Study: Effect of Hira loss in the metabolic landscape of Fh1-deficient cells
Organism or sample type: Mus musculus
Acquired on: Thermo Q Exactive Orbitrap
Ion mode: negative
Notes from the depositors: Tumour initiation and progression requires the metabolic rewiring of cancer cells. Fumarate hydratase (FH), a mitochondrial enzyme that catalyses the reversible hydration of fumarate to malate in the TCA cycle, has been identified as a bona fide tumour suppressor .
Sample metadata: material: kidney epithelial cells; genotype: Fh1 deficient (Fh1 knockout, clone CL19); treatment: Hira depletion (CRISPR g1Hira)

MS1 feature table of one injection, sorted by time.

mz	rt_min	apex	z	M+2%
180.961	16.78	1.6e5	-	-
78.230	16.78	1.5e5	-	-
760.755	16.80	1.0e6	-	-
185.972	16.80	1.0e6	-	-
838.059	16.80	1.0e6	-	-
84.991	16.80	9.7e5	-	-
739.260	16.80	9.2e5	2	-
83.726	16.80	8.6e5	-	-
162.966	16.80	8.1e5	-	-
183.984	16.80	7.5e5	-	-
73.727	16.80	7.3e5	-	-
271.938	16.80	7.2e5	-	-
574.822	16.80	5.4e5	-	-
186.973	16.80	5.4e5	-	-
780.761	16.80	4.9e5	-	-
99.006	16.80	4.8e5	-	-
803.072	16.80	4.1e5	-	-
866.719	16.80	4.1e5	-	-
376.888	16.80	3.8e5	-	-
751.257	16.80	3.7e5	-	-
761.255	16.80	3.5e5	-	-
690.277	16.80	3.5e5	-	-
91.972	16.80	3.3e5	-	-
661.451	16.80	3.3e5	-	-
855.727	16.80	3.1e5	-	-
392.856	16.80	1.9e5	-	-
134.973	16.80	1.5e5	-	-
687.281	16.80	1.4e5	-	-
72.534	16.80	1.2e5	-	-
162.968	16.82	9.5e5	-	-
237.933	16.82	9.0e5	-	-
643.799	16.82	8.4e5	2	-
548.830	16.82	8.0e5	-	-
182.989	16.82	5.9e5	-	-
400.891	16.82	5.8e5	-	-
102.990	16.82	5.6e5	-	-
164.978	16.82	5.6e5	-	-
555.827	16.82	5.4e5	-	-
230.948	16.82	5.2e5	-	-
246.899	16.82	5.1e5	-	-
832.713	16.82	5.0e5	-	-
845.225	16.82	4.9e5	-	-
420.865	16.82	4.5e5	-	-
363.887	16.82	4.3e5	-	-
191.951	16.82	3.7e5	-	-
153.202	16.82	3.1e5	-	-
85.986	16.82	3.1e5	-	-
163.015	16.82	1.5e5	-	-
852.712	16.84	6.3e5	-	-
168.962	16.84	5.1e5	-	-
270.930	16.84	4.4e5	-	-
228.958	16.84	4.0e5	-	-
727.251	16.84	4.0e5	-	-
780.233	16.84	4.0e5	-	-
480.854	16.84	3.1e5	-	-
315.403	16.84	2.9e5	-	-
461.838	16.86	9.6e5	-	-
462.870	16.86	8.1e5	-	-
82.974	16.86	7.2e5	-	-
799.728	16.86	6.7e5	-	-
662.777	16.86	6.6e5	-	-
376.868	16.86	6.5e5	-	-
545.821	16.86	5.6e5	-	-
431.869	16.86	5.1e5	-	-
82.975	16.86	4.8e5	-	-
100.989	16.86	4.7e5	-	-
575.790	16.88	8.8e5	-	-
701.750	16.88	8.0e5	-	-
648.768	16.88	7.4e5	-	-
356.375	16.88	6.5e5	-	-
606.791	16.88	6.3e5	-	-
609.795	16.88	6.2e5	-	-
376.372	16.88	6.1e5	-	-
397.865	16.88	6.0e5	-	-
674.269	16.88	5.0e5	-	-
125.981	16.88	3.6e5	-	-
273.926	16.88	3.4e5	-	-
418.859	16.88	2.6e5	-	-
588.300	16.88	2.6e5	2	-
768.739	16.88	2.4e5	-	-
71.983	16.88	1.4e5	-	-
681.754	16.89	1.0e6	-	-
409.358	16.89	9.8e5	-	-
595.786	16.89	8.1e5	-	-
670.762	16.89	6.0e5	-	-
787.718	16.89	5.3e5	-	-
709.737	16.89	4.9e5	-	-
774.727	16.89	4.7e5	-	-
481.831	16.89	3.9e5	-	-
484.832	16.89	3.1e5	-	-
498.846	16.89	2.5e5	-	-
141.982	16.89	2.1e5	-	-
462.340	16.89	2.0e5	-	-
302.891	16.91	7.8e5	-	-
689.741	16.91	7.5e5	-	-
469.825	16.91	7.2e5	-	-
656.755	16.91	6.9e5	-	-
583.777	16.91	6.6e5	-	-
359.871	16.91	6.0e5	-	-
417.344	16.91	5.5e5	-	-
